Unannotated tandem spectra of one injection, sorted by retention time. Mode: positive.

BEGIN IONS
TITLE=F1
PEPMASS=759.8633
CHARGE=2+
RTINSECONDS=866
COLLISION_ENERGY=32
397.906 91
405.876 92
435.921 116
439.916 404
440.920 88
453.928 105
584.898 97
596.897 177
597.904 85
598.891 999
599.893 302
612.895 86
757.865 259
920.842 90
END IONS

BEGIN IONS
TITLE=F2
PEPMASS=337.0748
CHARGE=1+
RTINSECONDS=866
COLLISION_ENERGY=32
190.874 58
201.866 76
202.874 212
208.883 93
218.867 346
220.885 226
283.204 64
290.962 149
301.219 256
308.902 113
308.967 117
319.228 192
322.925 73
337.074 999
END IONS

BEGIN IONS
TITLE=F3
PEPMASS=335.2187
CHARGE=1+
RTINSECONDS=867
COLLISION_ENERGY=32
91.054 176
335.216 999
END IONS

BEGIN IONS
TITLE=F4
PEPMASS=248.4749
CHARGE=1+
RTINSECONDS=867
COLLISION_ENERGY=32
58.961 254
80.948 220
99.080 413
156.891 301
163.040 416
170.959 303
174.902 332
184.887 243
188.969 604
192.912 228
202.896 876
202.985 457
220.907 999
220.994 237
END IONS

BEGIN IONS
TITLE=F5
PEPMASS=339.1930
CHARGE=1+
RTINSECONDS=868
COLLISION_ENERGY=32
202.873 16
218.866 10
220.880 13
304.937 10
310.930 16
322.951 14
339.189 999
END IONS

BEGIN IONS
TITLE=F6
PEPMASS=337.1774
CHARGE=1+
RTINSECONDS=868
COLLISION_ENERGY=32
67.935 159
190.872 148
201.866 190
202.873 675
203.880 144
208.885 229
218.868 999
219.874 232
220.883 777
230.871 136
258.864 265
290.965 506
308.972 303
322.916 298
END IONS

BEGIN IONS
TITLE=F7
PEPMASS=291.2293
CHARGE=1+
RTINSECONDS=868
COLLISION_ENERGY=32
51.941 154
84.960 123
176.082 224
202.875 248
203.879 177
206.871 127
208.885 258
218.866 999
219.874 240
220.884 442
249.186 786
262.825 144
263.825 153
276.944 274
END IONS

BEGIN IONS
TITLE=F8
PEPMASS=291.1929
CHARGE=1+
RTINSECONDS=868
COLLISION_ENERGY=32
84.938 160
102.949 197
176.081 244
201.866 143
202.874 176
208.884 265
218.867 999
219.872 241
220.884 415
249.186 568
259.118 184
262.828 162
263.826 175
276.944 240
END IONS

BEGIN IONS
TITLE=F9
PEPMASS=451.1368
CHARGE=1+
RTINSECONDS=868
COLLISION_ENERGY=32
80.948 204
293.009 148
302.796 326
363.218 156
451.136 999
END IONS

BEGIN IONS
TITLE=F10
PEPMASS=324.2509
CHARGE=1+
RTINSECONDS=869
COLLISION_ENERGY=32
72.938 112
80.948 211
202.873 413
209.885 221
218.869 263
219.873 142
220.885 349
290.964 269
296.953 320
302.784 163
308.973 191
309.935 181
314.964 157
324.254 999
END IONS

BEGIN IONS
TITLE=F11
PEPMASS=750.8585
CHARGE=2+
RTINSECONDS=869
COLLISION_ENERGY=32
199.176 147
416.278 298
439.916 362
596.905 213
598.894 999
599.888 254
612.890 177
732.484 340
END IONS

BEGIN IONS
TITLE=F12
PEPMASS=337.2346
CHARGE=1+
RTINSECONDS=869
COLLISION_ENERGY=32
80.948 48
201.865 38
202.874 168
208.885 54
218.867 262
219.874 68
220.884 185
230.868 41
258.862 56
290.964 106
308.905 73
308.982 115
322.924 54
337.238 999
END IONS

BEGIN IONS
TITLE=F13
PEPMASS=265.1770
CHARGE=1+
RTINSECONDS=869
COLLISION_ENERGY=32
72.937 297
84.960 316
96.937 364
146.974 379
202.986 385
206.867 264
208.883 397
220.995 532
224.877 278
227.951 797
232.996 219
234.961 334
236.953 255
265.178 999
END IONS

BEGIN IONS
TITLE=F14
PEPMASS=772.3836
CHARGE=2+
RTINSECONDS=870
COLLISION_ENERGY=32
405.873 172
439.917 579
440.915 171
552.855 177
584.904 280
594.908 184
596.895 394
598.894 999
599.889 292
612.908 174
755.857 260
757.864 346
914.848 202
916.827 206
END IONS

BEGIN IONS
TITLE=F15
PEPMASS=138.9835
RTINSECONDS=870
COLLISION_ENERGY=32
52.038 999
64.870 958
103.855 903
END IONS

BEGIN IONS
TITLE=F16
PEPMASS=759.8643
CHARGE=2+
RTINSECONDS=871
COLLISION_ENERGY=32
397.906 84
405.873 118
435.925 90
437.913 77
439.916 404
440.919 78
453.927 125
584.903 105
596.897 187
598.892 999
599.894 275
600.896 81
757.862 240
920.831 87
END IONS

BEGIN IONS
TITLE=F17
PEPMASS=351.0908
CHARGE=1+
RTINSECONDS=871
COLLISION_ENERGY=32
67.935 56
80.948 68
202.874 273
203.881 62
216.893 46
218.869 328
219.175 63
220.884 300
258.861 63
274.981 70
304.942 286
319.207 49
322.957 431
351.090 999
END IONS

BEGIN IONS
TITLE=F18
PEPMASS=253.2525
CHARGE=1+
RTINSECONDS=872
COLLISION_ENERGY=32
57.070 825
67.054 264
69.070 259
71.086 999
81.070 828
83.086 357
84.960 301
95.085 902
98.984 431
109.101 612
123.117 475
141.127 806
155.143 634
197.117 714
END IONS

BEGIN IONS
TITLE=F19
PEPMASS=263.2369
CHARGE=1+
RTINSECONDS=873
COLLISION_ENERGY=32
67.054 247
81.070 435
93.070 194
95.086 572
107.086 205
109.101 441
119.086 216
121.101 273
123.117 246
133.101 321
147.117 267
149.132 202
161.132 200
245.227 999
END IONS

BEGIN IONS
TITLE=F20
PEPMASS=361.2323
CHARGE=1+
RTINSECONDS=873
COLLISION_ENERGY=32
91.054 24
107.122 13
119.087 16
129.018 77
185.082 57
235.095 18
299.200 14
335.133 15
347.148 16
361.233 999
END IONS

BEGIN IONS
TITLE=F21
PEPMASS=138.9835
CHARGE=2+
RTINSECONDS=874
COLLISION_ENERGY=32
55.343 869
56.719 871
96.576 999
240.311 988
END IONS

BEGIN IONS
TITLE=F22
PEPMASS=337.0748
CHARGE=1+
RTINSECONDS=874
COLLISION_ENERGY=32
190.871 170
201.866 177
202.874 694
208.883 151
216.887 184
218.867 999
219.875 226
220.885 637
242.903 181
258.863 192
290.968 483
308.902 248
308.978 553
322.923 187
END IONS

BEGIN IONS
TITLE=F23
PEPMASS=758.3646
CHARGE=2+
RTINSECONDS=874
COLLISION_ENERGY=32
405.874 163
435.920 135
437.915 153
439.916 446
453.929 129
584.898 125
596.898 477
597.898 129
598.893 999
599.893 409
612.900 135
755.870 174
917.845 173
918.829 125
END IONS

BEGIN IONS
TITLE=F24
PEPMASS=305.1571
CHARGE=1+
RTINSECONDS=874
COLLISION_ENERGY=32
51.940 60
67.935 135
201.865 128
202.874 326
203.879 106
218.869 494
219.875 153
220.884 548
221.886 65
234.901 72
242.904 66
276.853 73
290.965 149
305.161 999
END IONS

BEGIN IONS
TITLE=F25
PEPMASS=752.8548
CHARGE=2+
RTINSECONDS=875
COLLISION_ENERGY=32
291.809 125
397.911 137
405.864 109
439.916 534
440.916 152
453.923 131
552.852 111
584.895 120
598.890 999
599.888 389
711.818 213
734.490 108
757.864 117
814.775 119
END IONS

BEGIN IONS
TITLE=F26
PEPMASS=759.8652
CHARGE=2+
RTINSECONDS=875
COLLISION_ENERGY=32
397.905 79
405.872 111
435.923 102
439.916 396
440.917 80
453.928 113
584.900 88
596.901 168
597.905 84
598.891 999
599.891 298
612.889 88
757.865 257
920.839 89
END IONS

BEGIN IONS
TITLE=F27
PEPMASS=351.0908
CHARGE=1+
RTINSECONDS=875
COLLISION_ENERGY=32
84.937 62
102.948 47
202.874 374
216.893 61
218.867 361
219.875 57
220.884 371
258.860 79
274.979 91
304.942 377
319.222 69
322.955 487
340.961 54
351.091 999
END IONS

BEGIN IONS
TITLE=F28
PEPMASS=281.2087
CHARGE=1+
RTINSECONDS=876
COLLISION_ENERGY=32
57.070 693
80.948 827
81.070 999
83.085 633
84.959 721
95.086 921
165.092 961
180.888 925
208.882 963
220.906 615
226.893 986
238.893 832
245.229 672
267.003 684
END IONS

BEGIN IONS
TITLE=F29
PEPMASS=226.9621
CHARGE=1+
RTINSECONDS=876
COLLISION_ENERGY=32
69.071 125
84.960 999
106.965 105
134.959 428
152.971 122
162.958 100
180.964 341
185.029 137
191.182 137
195.098 386
209.117 268
209.194 102
212.944 994
215.043 271
END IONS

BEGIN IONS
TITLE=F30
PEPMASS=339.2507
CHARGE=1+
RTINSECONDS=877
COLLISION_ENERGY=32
95.087 182
201.864 219
202.874 811
218.870 627
219.872 187
220.884 793
279.110 233
292.074 252
292.921 148
304.942 521
307.142 182
310.932 999
322.951 737
328.944 302
END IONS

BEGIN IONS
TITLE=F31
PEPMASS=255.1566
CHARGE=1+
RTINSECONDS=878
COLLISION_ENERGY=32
80.948 162
84.960 999
139.073 178
146.978 130
164.989 244
183.002 112
190.968 171
195.000 278
196.957 192
208.979 405
213.010 494
222.995 505
226.982 252
241.006 346
END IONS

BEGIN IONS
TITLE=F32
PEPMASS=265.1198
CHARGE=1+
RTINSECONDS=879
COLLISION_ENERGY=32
72.937 113
84.960 96
109.101 61
146.975 136
190.984 101
202.983 114
206.870 88
208.883 96
220.948 60
220.993 130
227.952 187
236.952 97
251.009 61
265.119 999
END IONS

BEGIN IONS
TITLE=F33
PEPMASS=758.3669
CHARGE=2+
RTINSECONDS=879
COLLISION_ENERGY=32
405.873 140
435.922 161
437.922 115
439.913 403
453.923 125
584.914 116
594.897 154
596.896 397
598.893 999
599.893 258
612.903 220
755.869 140
916.839 270
917.829 111
END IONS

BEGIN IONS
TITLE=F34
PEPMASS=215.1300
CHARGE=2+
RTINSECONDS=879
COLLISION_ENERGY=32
57.070 270
84.959 381
99.081 926
103.075 277
111.005 330
124.046 272
159.080 297
168.925 799
171.006 291
182.941 999
186.935 381
187.024 412
200.950 770
219.027 401
END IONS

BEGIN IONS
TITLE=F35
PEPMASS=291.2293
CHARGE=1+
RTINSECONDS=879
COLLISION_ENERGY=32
176.081 106
190.872 67
202.874 84
208.884 82
218.867 360
219.872 82
220.883 184
244.819 61
249.186 166
259.117 105
262.828 70
263.829 87
276.945 58
291.226 999
END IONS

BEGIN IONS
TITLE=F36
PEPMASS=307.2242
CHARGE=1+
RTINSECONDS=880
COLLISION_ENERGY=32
80.948 698
84.938 242
84.960 357
202.872 631
218.868 662
220.880 999
221.881 238
222.885 527
260.840 311
278.850 636
279.109 374
END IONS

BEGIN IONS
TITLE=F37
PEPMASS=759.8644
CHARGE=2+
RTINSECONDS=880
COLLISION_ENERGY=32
397.907 76
405.874 103
435.919 107
437.922 73
439.915 399
440.913 75
453.924 100
584.910 96
596.898 185
597.906 74
598.891 999
599.891 290
757.867 252
920.818 84
END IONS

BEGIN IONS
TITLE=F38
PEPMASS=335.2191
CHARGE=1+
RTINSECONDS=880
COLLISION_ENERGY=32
80.948 20
91.054 32
275.151 19
299.197 29
303.139 28
303.227 24
317.211 47
335.219 999
END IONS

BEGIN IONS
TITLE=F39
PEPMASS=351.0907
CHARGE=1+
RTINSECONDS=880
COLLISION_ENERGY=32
84.938 59
84.959 66
201.868 59
202.874 354
218.868 475
219.876 75
220.884 371
230.867 69
272.985 62
274.980 90
304.943 439
319.224 97
322.957 568
351.091 999
END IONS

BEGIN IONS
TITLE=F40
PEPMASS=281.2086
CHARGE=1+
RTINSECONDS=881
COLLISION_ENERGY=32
57.070 454
80.948 527
81.070 503
83.085 458
84.960 581
95.086 703
109.101 864
123.118 487
165.093 812
180.887 999
208.882 888
226.891 527
234.923 477
238.895 641
END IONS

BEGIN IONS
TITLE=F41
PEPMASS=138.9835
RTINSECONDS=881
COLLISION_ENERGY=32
76.083 993
81.254 999
END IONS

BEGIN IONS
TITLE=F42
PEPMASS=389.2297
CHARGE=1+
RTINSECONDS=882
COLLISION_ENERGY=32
80.947 28
101.681 30
107.814 34
240.237 34
389.233 999
END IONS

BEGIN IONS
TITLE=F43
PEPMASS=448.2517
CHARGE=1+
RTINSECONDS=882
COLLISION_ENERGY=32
80.948 532
81.070 564
91.055 530
95.086 456
101.044 396
117.069 447
122.028 999
131.086 553
163.891 424
439.302 510
END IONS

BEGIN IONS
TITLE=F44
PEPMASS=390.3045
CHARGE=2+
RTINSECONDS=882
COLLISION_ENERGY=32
102.092 252
120.103 28
212.200 27
240.232 999
241.235 121
256.096 34
301.154 33
421.287 38
540.376 63
END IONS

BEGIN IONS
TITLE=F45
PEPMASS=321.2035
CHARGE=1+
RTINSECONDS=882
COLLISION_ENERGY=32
80.947 208
141.089 139
146.982 999
203.045 218
204.874 198
206.891 267
207.055 151
220.870 157
221.055 347
222.883 259
261.147 175
289.181 592
306.944 412
END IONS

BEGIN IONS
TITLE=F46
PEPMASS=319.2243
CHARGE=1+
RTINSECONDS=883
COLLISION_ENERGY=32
67.935 110
84.937 114
102.948 106
201.868 162
202.873 516
203.877 115
218.868 661
219.873 202
220.884 824
221.886 100
234.900 126
301.217 152
304.939 276
319.227 999
END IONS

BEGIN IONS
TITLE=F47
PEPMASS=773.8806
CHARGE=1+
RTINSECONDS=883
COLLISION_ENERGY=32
80.948 371
176.816 363
199.103 313
308.802 350
439.914 999
598.881 864
END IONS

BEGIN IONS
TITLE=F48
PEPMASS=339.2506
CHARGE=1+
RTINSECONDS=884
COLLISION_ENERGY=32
80.947 73
148.822 42
202.875 301
215.793 66
218.869 183
220.885 284
230.872 44
292.921 61
304.941 207
310.933 331
313.876 44
322.954 294
328.941 73
339.255 999
END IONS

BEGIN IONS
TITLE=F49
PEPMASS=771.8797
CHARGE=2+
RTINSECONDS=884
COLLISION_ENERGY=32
273.799 275
439.917 594
453.922 263
584.906 309
596.901 477
598.885 999
599.889 339
612.889 331
753.863 261
755.854 281
757.858 407
758.874 332
914.866 289
END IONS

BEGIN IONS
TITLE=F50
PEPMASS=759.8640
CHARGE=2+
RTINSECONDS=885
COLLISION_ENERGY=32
291.804 73
397.904 81
405.875 121
435.920 119
437.923 82
439.916 389
453.930 109
584.908 80
596.897 189
598.891 999
599.891 305
612.892 74
757.868 245
920.846 95
END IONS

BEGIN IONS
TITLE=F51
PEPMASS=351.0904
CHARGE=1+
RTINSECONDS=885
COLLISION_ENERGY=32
67.935 79
201.866 84
202.874 524
218.868 525
220.884 535
230.867 94
258.862 101
272.982 75
274.976 131
304.940 449
319.223 126
322.957 732
336.932 86
351.090 999
END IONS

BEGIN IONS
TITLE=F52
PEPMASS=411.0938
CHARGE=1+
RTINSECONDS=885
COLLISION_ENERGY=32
80.947 9
197.030 6
368.314 5
396.067 5
411.094 999
END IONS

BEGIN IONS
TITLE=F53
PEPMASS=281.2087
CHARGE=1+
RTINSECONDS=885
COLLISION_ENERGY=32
69.070 378
80.948 491
81.070 646
84.960 841
109.102 753
165.092 999
180.887 662
184.890 325
208.883 890
220.911 467
226.890 840
238.896 713
265.023 523
END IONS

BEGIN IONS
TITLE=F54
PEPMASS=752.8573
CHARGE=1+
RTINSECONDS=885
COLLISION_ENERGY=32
294.090 394
302.807 480
309.814 411
409.440 420
435.919 448
439.916 999
451.176 378
598.883 773
736.080 385
END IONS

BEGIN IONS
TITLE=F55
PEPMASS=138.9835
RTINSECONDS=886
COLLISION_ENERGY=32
62.398 999
END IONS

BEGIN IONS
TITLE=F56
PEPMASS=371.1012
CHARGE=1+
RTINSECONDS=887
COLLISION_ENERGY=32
73.047 213
91.057 141
111.042 117
202.873 83
220.884 53
259.058 999
268.262 93
268.975 49
285.009 296
304.940 89
310.931 54
322.952 110
325.331 64
355.071 222
END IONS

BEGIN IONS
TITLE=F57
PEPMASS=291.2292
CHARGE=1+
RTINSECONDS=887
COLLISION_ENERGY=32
72.937 130
84.937 119
84.960 116
176.082 161
202.874 139
208.884 167
218.868 556
219.876 211
220.884 229
249.184 248
259.113 136
263.829 113
276.946 147
291.225 999
END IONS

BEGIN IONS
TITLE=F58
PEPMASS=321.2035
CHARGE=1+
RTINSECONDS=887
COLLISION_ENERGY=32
80.947 434
84.960 373
199.255 359
204.873 596
206.889 529
220.869 425
222.883 770
233.063 274
245.152 313
277.095 393
289.178 999
306.945 577
END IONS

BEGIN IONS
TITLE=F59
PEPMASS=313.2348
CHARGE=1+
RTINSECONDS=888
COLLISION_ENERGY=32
80.948 70
91.054 606
95.086 47
149.024 315
202.871 63
220.882 57
277.098 44
281.051 221
283.032 131
296.954 111
297.044 58
299.062 999
300.061 98
313.233 927
END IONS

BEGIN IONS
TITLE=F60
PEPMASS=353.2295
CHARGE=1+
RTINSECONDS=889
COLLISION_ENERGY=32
80.948 117
266.981 77
306.947 81
324.958 130
353.234 999
END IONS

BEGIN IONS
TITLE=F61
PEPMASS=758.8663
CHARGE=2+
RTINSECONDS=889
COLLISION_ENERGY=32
405.874 129
435.922 149
437.919 135
439.914 384
596.897 493
597.892 139
598.891 999
599.892 419
612.900 123
755.871 166
758.865 225
916.855 127
917.834 175
918.846 158
END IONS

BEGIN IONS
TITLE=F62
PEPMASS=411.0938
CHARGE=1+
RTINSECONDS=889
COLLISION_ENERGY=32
80.948 22
411.093 999
END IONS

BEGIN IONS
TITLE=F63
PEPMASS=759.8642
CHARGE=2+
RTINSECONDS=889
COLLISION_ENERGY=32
405.876 114
435.921 102
437.920 73
439.916 336
453.928 101
584.905 70
596.895 167
597.904 83
598.891 999
599.893 298
600.886 78
612.891 69
757.864 234
920.837 99
END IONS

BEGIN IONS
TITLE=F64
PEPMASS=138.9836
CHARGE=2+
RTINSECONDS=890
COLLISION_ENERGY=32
64.173 941
71.484 977
120.548 959
166.139 999
END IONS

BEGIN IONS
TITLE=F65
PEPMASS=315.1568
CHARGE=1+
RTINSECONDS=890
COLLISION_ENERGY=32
84.960 358
301.060 999
END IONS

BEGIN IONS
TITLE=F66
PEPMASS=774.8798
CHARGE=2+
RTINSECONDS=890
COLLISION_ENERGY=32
435.927 144
437.921 177
439.917 618
440.920 165
584.906 218
596.897 214
598.892 999
599.894 510
612.894 203
757.867 387
758.867 189
916.838 181
917.861 211
918.825 175
END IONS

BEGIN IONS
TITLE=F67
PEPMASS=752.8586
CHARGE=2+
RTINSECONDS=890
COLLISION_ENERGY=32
302.792 110
380.738 107
405.872 107
435.922 130
439.916 555
440.911 135
552.853 112
596.887 167
597.882 117
598.895 999
599.891 364
612.898 115
711.827 113
734.482 150
END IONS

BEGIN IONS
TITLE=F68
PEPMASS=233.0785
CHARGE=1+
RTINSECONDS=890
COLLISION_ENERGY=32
56.965 60
84.960 200
99.081 81
100.991 116
155.038 292
173.049 782
183.033 76
187.002 56
189.017 76
191.060 150
201.045 999
205.011 107
219.027 171
219.059 93
END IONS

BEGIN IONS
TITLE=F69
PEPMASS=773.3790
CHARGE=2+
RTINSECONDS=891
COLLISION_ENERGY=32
435.918 136
439.918 470
584.907 248
594.899 125
596.904 214
598.891 999
599.893 280
612.889 158
743.870 128
757.867 438
758.863 149
771.868 123
916.845 352
917.824 162
END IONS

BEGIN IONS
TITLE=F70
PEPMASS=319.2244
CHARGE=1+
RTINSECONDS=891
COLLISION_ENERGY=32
67.935 157
84.938 114
102.949 88
201.868 123
202.874 551
203.878 142
218.868 561
219.873 191
220.884 874
221.889 113
234.902 114
301.214 155
304.939 224
319.227 999
END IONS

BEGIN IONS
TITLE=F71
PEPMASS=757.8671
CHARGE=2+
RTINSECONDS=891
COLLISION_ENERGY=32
405.872 199
435.923 151
439.913 321
453.925 115
584.906 154
594.900 217
596.899 403
598.892 999
599.893 291
612.897 251
755.861 143
757.859 590
916.842 373
917.846 147
END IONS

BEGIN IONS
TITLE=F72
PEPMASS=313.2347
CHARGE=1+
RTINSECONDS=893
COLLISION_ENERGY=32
80.948 17
91.054 165
149.024 83
202.874 16
218.868 13
220.883 14
277.096 11
281.049 48
283.030 28
296.954 28
297.043 16
299.062 201
300.063 13
313.235 999
END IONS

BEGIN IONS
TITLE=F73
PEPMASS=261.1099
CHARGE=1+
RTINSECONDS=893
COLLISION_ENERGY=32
82.945 297
84.960 446
121.101 412
135.013 999
135.118 263
153.024 728
168.922 268
214.921 275
218.870 252
220.883 814
228.940 366
229.120 508
232.933 309
247.050 675
END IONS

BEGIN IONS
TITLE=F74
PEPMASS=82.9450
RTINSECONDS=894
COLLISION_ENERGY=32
55.055 933
56.050 999
END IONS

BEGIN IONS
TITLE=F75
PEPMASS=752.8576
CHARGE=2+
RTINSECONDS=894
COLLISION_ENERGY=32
397.900 133
423.903 95
439.914 736
440.921 192
453.930 136
512.846 101
552.854 99
596.895 193
598.893 999
599.890 370
623.778 114
711.816 176
734.494 264
757.874 103
END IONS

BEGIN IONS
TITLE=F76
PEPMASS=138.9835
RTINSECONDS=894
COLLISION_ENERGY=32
60.266 999
136.427 933
END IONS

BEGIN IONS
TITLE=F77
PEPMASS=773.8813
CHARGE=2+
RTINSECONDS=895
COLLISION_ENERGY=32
405.877 161
435.922 126
439.915 427
584.901 252
596.900 224
598.890 999
599.891 320
612.903 203
743.872 178
757.868 369
758.861 176
771.852 135
916.830 329
917.823 155
END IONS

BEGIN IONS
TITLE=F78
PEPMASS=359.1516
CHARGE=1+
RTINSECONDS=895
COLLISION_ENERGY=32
56.965 55
131.000 46
140.985 43
143.001 45
170.998 51
174.992 57
183.033 41
185.011 106
189.005 92
203.023 60
223.026 50
223.068 33
233.085 33
341.178 999
END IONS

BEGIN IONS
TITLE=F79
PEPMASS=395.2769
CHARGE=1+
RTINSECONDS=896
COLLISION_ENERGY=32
80.948 6
395.277 999
END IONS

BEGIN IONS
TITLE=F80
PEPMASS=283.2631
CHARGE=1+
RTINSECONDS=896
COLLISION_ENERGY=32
57.070 561
69.070 548
71.086 717
81.070 701
83.086 724
84.960 882
89.060 531
95.086 999
97.102 607
109.102 617
135.117 629
149.134 555
227.083 955
255.889 403
END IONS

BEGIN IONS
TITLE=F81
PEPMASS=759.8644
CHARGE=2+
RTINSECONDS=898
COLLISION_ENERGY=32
291.808 65
397.907 71
405.873 115
435.919 93
439.915 320
453.927 113
584.904 77
596.898 162
597.899 85
598.891 999
599.892 307
612.895 74
757.868 230
920.836 90
END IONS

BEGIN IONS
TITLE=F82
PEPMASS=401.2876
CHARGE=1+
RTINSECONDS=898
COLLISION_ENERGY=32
80.948 14
82.945 6
293.258 6
401.288 999
END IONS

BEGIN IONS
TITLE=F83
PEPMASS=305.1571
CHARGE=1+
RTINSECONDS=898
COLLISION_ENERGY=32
51.940 68
67.935 128
201.866 137
202.873 375
203.880 116
218.869 514
219.875 162
220.884 585
221.883 56
234.898 85
242.905 75
276.854 84
290.965 156
305.158 999
END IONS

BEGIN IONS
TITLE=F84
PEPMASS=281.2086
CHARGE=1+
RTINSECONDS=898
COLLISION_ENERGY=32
57.070 112
80.948 170
81.070 130
82.945 137
84.960 158
95.085 131
109.101 100
165.091 184
180.888 237
208.882 155
226.890 183
265.019 110
267.008 90
281.213 999
END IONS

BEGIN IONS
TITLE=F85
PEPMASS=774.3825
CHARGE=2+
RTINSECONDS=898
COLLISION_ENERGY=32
405.876 137
435.925 169
439.916 661
440.920 136
584.909 206
596.896 248
598.891 999
599.893 496
600.892 172
612.891 175
757.866 317
758.863 257
916.837 183
917.839 253
END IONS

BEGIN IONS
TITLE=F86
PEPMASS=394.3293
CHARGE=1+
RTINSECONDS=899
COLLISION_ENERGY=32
80.948 9
394.329 999
END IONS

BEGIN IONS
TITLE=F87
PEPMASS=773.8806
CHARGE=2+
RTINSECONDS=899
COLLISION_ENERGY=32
405.873 184
437.917 129
439.915 528
584.910 277
596.906 204
598.892 999
599.896 318
612.895 183
743.876 131
757.875 376
758.869 188
771.863 154
916.845 278
917.833 201
END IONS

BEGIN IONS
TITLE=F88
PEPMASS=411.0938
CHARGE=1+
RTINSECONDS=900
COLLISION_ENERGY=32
80.948 69
326.261 25
411.094 999
END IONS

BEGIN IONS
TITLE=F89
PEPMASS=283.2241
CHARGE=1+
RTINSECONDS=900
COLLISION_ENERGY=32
57.070 91
69.070 95
71.086 67
81.070 102
83.085 79
84.960 129
89.060 63
95.086 99
97.065 67
97.101 62
109.102 91
135.118 77
251.179 89
283.223 999
END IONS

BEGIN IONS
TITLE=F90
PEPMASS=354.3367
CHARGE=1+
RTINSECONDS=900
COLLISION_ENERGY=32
57.070 426
69.070 765
71.086 391
81.070 597
83.085 999
85.101 310
95.085 901
97.101 927
109.100 448
111.117 753
123.116 389
285.008 377
319.300 591
354.334 662
END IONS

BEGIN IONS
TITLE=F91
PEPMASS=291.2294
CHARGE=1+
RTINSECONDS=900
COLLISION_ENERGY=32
72.937 154
84.960 257
113.945 145
132.960 173
176.082 303
202.874 284
208.883 351
218.868 999
219.873 340
220.883 343
249.187 850
259.115 304
262.831 203
263.830 210
END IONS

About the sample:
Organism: Homo sapiens
Instrument: Thermo Q Exactive HF-X Orbitrap
Study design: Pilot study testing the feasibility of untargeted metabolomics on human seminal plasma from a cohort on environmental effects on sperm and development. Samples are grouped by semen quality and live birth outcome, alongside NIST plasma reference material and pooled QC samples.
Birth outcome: Not-live birth
Clinical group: low semen quality
Material: seminal plasma
Sample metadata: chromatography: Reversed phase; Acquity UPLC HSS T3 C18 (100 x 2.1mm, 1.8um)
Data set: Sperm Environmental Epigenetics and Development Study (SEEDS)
